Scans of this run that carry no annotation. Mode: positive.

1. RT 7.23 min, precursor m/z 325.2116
(87.0367 33) / (88.0478 64) / (140.1572 35) /
(183.1363 51) / (194.1653 31) / (210.0899 37) /
(217.1815 41) / (218.1328 43) / (242.1014 45) /
(247.1365 31) / (251.1073 49) / (263.2372 45) /
(264.2437 45) / (265.1042 35) / (311.2576 39) /
(313.1733 39) / (323.1529 82) / (323.2376 91) /
(325.2097 999)

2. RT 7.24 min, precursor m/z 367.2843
(90.9780 80) / (123.1188 61) / (147.1227 83) /
(169.0448 77) / (185.0417 93) / (194.0528 109) /
(210.1266 67) / (237.0965 109) / (243.0952 51) /
(255.2225 106) / (290.1796 77) / (297.1568 54) /
(305.1349 102) / (309.1683 135) / (321.1697 54) /
(325.2069 144) / (337.2070 349) / (339.1129 61) /
(339.1850 51) / (343.1372 64) / (365.1354 999) /
(365.1804 157) / (365.3082 67) / (365.3565 125) /
(367.2788 762)

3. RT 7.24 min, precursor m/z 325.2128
(81.0713 83) / (97.0983 68) / (119.0831 60) /
(153.1585 95) / (163.0895 68) / (167.1422 65) /
(171.0799 70) / (181.1205 58) / (195.0840 40) /
(198.1122 58) / (217.1008 75) / (240.2055 63) /
(263.2402 60) / (264.1729 45) / (264.2526 105) /
(278.1049 43) / (281.2478 55) / (282.2477 60) /
(284.1064 58) / (289.1427 53) / (290.1645 43) /
(291.1544 48) / (306.1359 50) / (309.1321 45) /
(323.1465 60) / (323.1773 70) / (323.2571 153) /
(325.2101 999)

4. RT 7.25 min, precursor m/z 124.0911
(81.0721 7) / (82.9440 7) / (83.0586 8) /
(105.0451 7) / (121.9686 8) / (124.0878 999)

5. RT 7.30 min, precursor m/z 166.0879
(85.0475 57) / (123.0826 65) / (124.0640 48) /
(124.0877 999) / (125.0693 67) / (125.0891 129) /
(138.9865 50) / (148.0868 196) / (150.0661 43)

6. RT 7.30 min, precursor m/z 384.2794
(103.0566 487) / (109.0995 609) / (113.0994 390) /
(130.0824 487) / (141.0246 414) / (154.0595 877) /
(156.0382 828) / (159.1065 658) / (165.0029 414) /
(181.0814 414) / (266.8915 585) / (333.1782 536) /
(341.1946 463) / (343.2327 804) / (365.1559 512) /
(365.3140 999) / (367.3772 585) / (382.1194 463) /
(382.3181 609)

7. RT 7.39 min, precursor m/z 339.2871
(123.1197 14) / (157.0371 10) / (162.0636 12) /
(205.8326 12) / (267.0528 13) / (337.1048 999) /
(337.1886 13) / (337.2736 27) / (339.2859 136)

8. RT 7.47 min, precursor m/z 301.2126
(82.0747 15) / (83.0479 30) / (83.0844 15) /
(86.1065 23) / (89.0581 40) / (91.9406 18) /
(95.0884 23) / (101.0570 17) / (104.0776 28) /
(109.1012 18) / (115.0753 18) / (117.0931 28) /
(128.1518 15) / (139.0725 18) / (166.1733 17) /
(166.8196 19) / (168.1438 15) / (175.1615 15) /
(177.0762 16) / (195.2108 13) / (212.2413 17) /
(219.0761 15) / (222.2112 16) / (236.1201 21) /
(238.2282 31) / (239.2354 24) / (240.2413 85) /
(241.2543 26) / (257.2543 46) / (258.1699 20) /
(258.2511 296) / (259.2616 41) / (275.2571 45) /
(276.2615 95) / (284.1801 22) / (301.2126 999)

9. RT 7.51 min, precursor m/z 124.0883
(83.0597 27) / (84.0459 8) / (107.0620 11) /
(108.0627 10) / (115.9600 14) / (124.0880 999)

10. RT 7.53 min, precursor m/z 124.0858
(76.0671 10) / (82.0638 10) / (83.0586 16) /
(84.0545 9) / (115.9642 8) / (124.0874 999)

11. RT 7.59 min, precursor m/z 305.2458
(80.9462 27) / (83.0851 30) / (109.0993 29) /
(120.0817 38) / (171.1323 20) / (178.0974 25) /
(189.1476 19) / (211.1296 22) / (212.2335 24) /
(217.1581 18) / (243.2109 21) / (245.0860 33) /
(245.1910 19) / (247.2365 21) / (303.3131 21) /
(305.2468 999)

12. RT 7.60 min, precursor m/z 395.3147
(81.0711 66) / (82.0748 81) / (85.0253 55) /
(86.0976 604) / (90.9795 66) / (93.0683 86) /
(101.0609 75) / (125.0971 78) / (132.0750 60) /
(132.1013 999) / (133.0940 69) / (165.0471 58) /
(168.0388 147) / (181.0963 109) / (199.0792 58) /
(209.0773 55) / (253.1472 72) / (259.1313 63) /
(263.2407 89) / (264.2592 58) / (267.1336 63) /
(290.7200 86) / (300.2701 66) / (319.2002 75) /
(327.2289 104) / (328.2431 69) / (337.1016 181) /
(338.1100 72) / (353.2767 92) / (361.2402 63) /
(363.2028 86) / (376.1268 58) / (377.3341 78) /
(393.1396 155) / (393.1657 121) / (393.3179 58)

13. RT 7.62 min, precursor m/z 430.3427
(81.0670 170) / (95.0843 93) / (109.0999 99) /
(111.1214 71) / (120.0788 843) / (131.0841 65) /
(147.0785 91) / (149.0565 167) / (149.1179 127) /
(164.0765 99) / (166.0899 999) / (167.0569 79) /
(168.0780 71) / (174.1405 76) / (175.0381 57) /
(179.0663 82) / (203.0921 93) / (225.1084 62) /
(231.0604 59) / (235.0916 76) / (255.0835 62) /
(262.1058 68) / (267.2661 48) / (287.0944 76) /
(289.1404 108) / (343.1882 71) / (409.4821 71) /
(415.3671 59) / (423.9939 62) / (428.2401 45) /
(428.3071 110) / (428.3587 88) / (428.3875 113) /
(430.3390 416)

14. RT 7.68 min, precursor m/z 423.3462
(80.9471 65) / (87.0492 106) / (89.0613 104) /
(94.0238 42) / (131.0825 56) / (133.0881 50) /
(155.0166 50) / (174.0735 42) / (180.8985 69) /
(191.0721 52) / (201.0906 37) / (211.0388 64) /
(221.1116 39) / (223.1164 79) / (225.1149 40) /
(229.0353 54) / (284.3267 50) / (293.1138 54) /
(295.1342 37) / (313.8395 44) / (320.8759 56) /
(321.3935 46) / (337.0993 40) / (339.1847 46) /
(349.1792 50) / (354.1970 64) / (367.1549 58) /
(369.3311 46) / (391.3727 39) / (408.2126 39) /
(421.2042 96) / (421.2319 89) / (421.2679 96) /
(421.3079 46) / (421.3852 42) / (423.3488 999)

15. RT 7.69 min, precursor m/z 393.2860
(90.9738 341) / (109.1026 292) / (112.1190 231) /
(125.1284 304) / (132.1015 231) / (133.0900 280) /
(175.0067 231) / (175.1002 280) / (184.0708 244) /
(195.1331 390) / (241.2193 280) / (251.1285 231) /
(262.1519 231) / (269.1869 219) / (277.1350 219) /
(289.8242 353) / (297.0597 292) / (323.1601 256) /
(337.1014 304) / (340.3593 219) / (353.2525 292) /
(375.2903 317) / (377.3349 999) / (391.1357 304) /
(391.2881 244) / (391.3165 195)

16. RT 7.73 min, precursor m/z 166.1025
(84.0474 85) / (93.9055 62) / (107.0590 35) /
(108.0671 59) / (124.0883 999) / (125.0734 235) /
(126.0917 35) / (147.0906 28) / (148.0879 97) /
(150.0659 46) / (151.0096 31)

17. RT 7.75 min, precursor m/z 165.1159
(81.0441 121) / (85.0408 60) / (107.0585 50) /
(109.0979 58) / (124.0877 999) / (127.9767 48) /
(131.0770 56) / (136.1050 52) / (148.0943 94) /
(149.0934 48) / (150.0703 37) / (163.0722 48) /
(165.1123 470)

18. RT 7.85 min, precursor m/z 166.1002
(107.0564 31) / (107.9964 29) / (124.0885 999) /
(125.0705 165) / (125.0935 46) / (148.0725 29) /
(149.0771 25) / (150.0701 38) / (151.0169 32) /
(162.0106 26) / (166.0979 895)

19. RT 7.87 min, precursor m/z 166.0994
(81.0425 31) / (81.0732 23) / (82.9460 17) /
(84.0461 29) / (107.0528 25) / (108.0052 29) /
(114.9262 26) / (120.0692 21) / (123.0102 16) /
(124.0872 440) / (125.0873 93) / (138.0502 18) /
(139.1004 23) / (148.0754 33) / (148.0841 42) /
(149.0713 26) / (150.0705 17) / (151.0106 32) /
(166.0981 999)

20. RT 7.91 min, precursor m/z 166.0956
(80.9482 44) / (84.0405 23) / (107.0619 32) /
(120.0834 27) / (124.0882 849) / (125.0751 73) /
(137.0962 32) / (148.0878 33) / (149.0839 36) /
(166.0989 999)

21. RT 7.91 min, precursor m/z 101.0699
(83.0843 160) / (101.0723 999)

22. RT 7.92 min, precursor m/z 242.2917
(90.9615 666) / (93.0728 908) / (99.1153 756) /
(120.0807 847) / (183.0322 999) / (184.8877 817) /
(224.1580 938)

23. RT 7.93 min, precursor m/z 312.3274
(81.0694 30) / (88.0776 76) / (105.0377 34) /
(107.9673 33) / (137.0945 30) / (139.0536 24) /
(149.0615 93) / (150.9733 38) / (151.1458 34) /
(164.0816 25) / (169.0341 25) / (170.0714 22) /
(181.1599 24) / (184.8909 48) / (185.0513 29) /
(190.1302 22) / (213.1191 41) / (216.2416 39) /
(219.2053 39) / (242.8544 33) / (247.2180 35) /
(252.0865 56) / (270.2259 58) / (270.2763 118) /
(310.1356 22) / (310.2772 46) / (312.3299 999)

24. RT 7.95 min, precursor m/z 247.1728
(102.0772 43) / (109.0752 53) / (120.9881 34) /
(124.0883 999) / (129.0701 49) / (148.0886 34) /
(150.1042 49) / (152.1042 49) / (165.1128 45) /
(174.1155 45) / (189.1105 34) / (189.9969 38) /
(206.1071 66) / (206.1363 32) / (245.1644 38) /
(247.1692 170)

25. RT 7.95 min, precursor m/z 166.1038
(84.0447 49) / (109.0812 40) / (120.0801 51) /
(122.0935 31) / (124.0656 40) / (124.0874 999) /
(125.0875 124) / (137.0966 40) / (139.1059 49) /
(148.0890 126) / (151.0116 46)

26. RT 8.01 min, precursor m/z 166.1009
(83.0621 44) / (84.0451 70) / (84.9591 28) /
(107.0604 24) / (108.0684 28) / (124.0873 672) /
(125.0860 52) / (148.0813 23) / (166.0983 999)

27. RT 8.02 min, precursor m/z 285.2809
(81.0718 46) / (83.0858 90) / (85.1018 114) /
(89.0597 76) / (90.9779 56) / (101.0966 64) /
(103.0757 110) / (107.0732 46) / (118.0846 60) /
(121.0850 64) / (125.0916 50) / (139.1110 52) /
(143.0589 66) / (147.1129 46) / (149.1289 42) /
(150.0684 54) / (153.1225 42) / (165.0776 42) /
(173.1519 60) / (177.0882 92) / (179.1813 52) /
(187.1136 62) / (209.1980 54) / (213.1158 64) /
(214.8898 52) / (220.8682 46) / (227.1131 42) /
(227.2062 56) / (233.2210 60) / (250.0853 42) /
(251.1961 42) / (252.8468 52) / (254.0390 48) /
(268.1116 42) / (283.1377 74) / (285.2833 999)

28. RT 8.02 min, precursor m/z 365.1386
(90.9779 22) / (137.0594 17) / (147.1186 16) /
(170.0327 13) / (184.8893 35) / (188.1100 18) /
(195.0575 12) / (195.8990 23) / (221.1194 22) /
(226.9538 19) / (243.1041 29) / (263.1213 25) /
(297.1719 17) / (306.1501 18) / (308.0782 22) /
(319.2303 18) / (322.1831 24) / (326.2125 14) /
(362.1923 14) / (363.1198 13) / (363.1413 13) /
(363.2534 18) / (363.3025 18) / (365.1375 999)

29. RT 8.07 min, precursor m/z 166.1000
(81.0417 25) / (85.0375 21) / (107.0643 66) /
(121.0780 30) / (124.0878 653) / (125.0475 28) /
(125.0694 75) / (125.0898 51) / (126.1686 18) /
(147.0939 30) / (148.0831 71) / (150.0774 21) /
(166.0994 999)

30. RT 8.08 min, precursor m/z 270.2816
(81.0319 33) / (82.9392 32) / (116.0484 53) /
(135.0017 53) / (149.0887 36) / (212.0928 68) /
(214.8764 30) / (230.1408 104) / (231.1217 62) /
(237.1826 32) / (255.1985 24) / (262.9937 26) /
(270.2828 999)

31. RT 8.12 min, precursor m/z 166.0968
(83.0605 23) / (84.9600 21) / (108.9984 23) /
(122.0751 20) / (124.0880 999) / (125.0515 44) /
(125.0707 84) / (125.0922 84) / (148.0432 36) /
(148.0925 19) / (148.1156 29) / (149.0775 52) /
(150.0575 31) / (166.1003 923)

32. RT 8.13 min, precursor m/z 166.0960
(107.0620 36) / (120.0783 17) / (123.0883 45) /
(123.9941 22) / (124.0872 848) / (125.0877 92) /
(126.0769 26) / (148.0879 50) / (151.0177 36) /
(152.9702 24) / (166.0986 999)

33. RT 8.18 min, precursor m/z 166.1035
(82.0304 47) / (83.0611 39) / (84.0456 76) /
(107.0561 26) / (121.0739 45) / (124.0867 999) /
(125.0883 213) / (148.0889 134) / (149.0705 38) /
(150.0727 53) / (151.0098 42)

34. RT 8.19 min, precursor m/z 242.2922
(109.0282 749) / (109.0617 624) / (139.0642 724) /
(156.0700 999) / (161.1014 599) / (184.8866 799) /
(223.0942 500) / (226.1305 699)

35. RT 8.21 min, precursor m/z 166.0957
(82.0263 29) / (107.0593 130) / (109.0040 19) /
(123.9320 35) / (124.0878 999) / (125.0825 117) /
(126.0763 27) / (127.0615 21) / (147.0939 37) /
(148.0859 43) / (149.0375 25) / (166.0992 937)

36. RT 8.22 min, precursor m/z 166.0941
(81.0463 26) / (83.0600 62) / (84.0445 43) /
(85.0411 53) / (107.0612 68) / (123.0904 76) /
(124.0887 999) / (125.0722 133) / (147.0959 36) /
(148.0896 104) / (151.0873 34)

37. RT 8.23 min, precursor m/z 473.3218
(93.0665 116) / (138.1011 83) / (147.0541 73) /
(147.1194 86) / (151.0108 66) / (182.8907 80) /
(184.8916 86) / (190.0147 80) / (195.9778 70) /
(200.9509 103) / (249.0705 757) / (250.0734 66) /
(251.0771 70) / (261.1520 76) / (304.1486 76) /
(305.1323 491) / (327.1508 110) / (336.9286 196) /
(348.9735 80) / (361.1363 80) / (361.1982 680) /
(362.1957 159) / (363.2081 80) / (387.2471 80) /
(417.0164 90) / (417.2567 730) / (418.2659 146) /
(427.2759 76) / (428.9134 66) / (434.2905 103) /
(458.2774 76) / (470.1760 63) / (471.2276 66) /
(471.3293 448) / (471.3779 63) / (473.3238 999)

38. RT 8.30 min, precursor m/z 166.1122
(81.0428 31) / (83.0443 25) / (83.0614 46) /
(84.0447 29) / (84.9591 36) / (85.0366 56) /
(100.9935 37) / (107.0588 48) / (120.0793 30) /
(124.0881 999) / (125.0730 129) / (126.0811 66) /
(126.1054 39) / (131.0946 46) / (139.0996 28) /
(142.9730 18) / (147.0945 31) / (148.0856 86) /
(149.0894 31) / (150.0650 40) / (151.0141 27)

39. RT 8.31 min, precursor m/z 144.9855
(85.0387 30) / (103.0482 43) / (103.9566 21) /
(104.0456 56) / (121.8776 44) / (121.9665 999) /
(122.9736 20) / (123.9413 19) / (123.9655 51) /
(127.9801 33) / (131.9651 103) / (144.9827 267)

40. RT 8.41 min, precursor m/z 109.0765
(88.0051 68) / (106.0153 140) / (109.0784 999)

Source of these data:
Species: Homo sapiens
Acquired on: impact
Clinical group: healthy
Method: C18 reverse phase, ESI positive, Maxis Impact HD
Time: day 24
Material: feces
Extract: ethanol-water (9:1)
Data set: Malawi Legume Study
Accession: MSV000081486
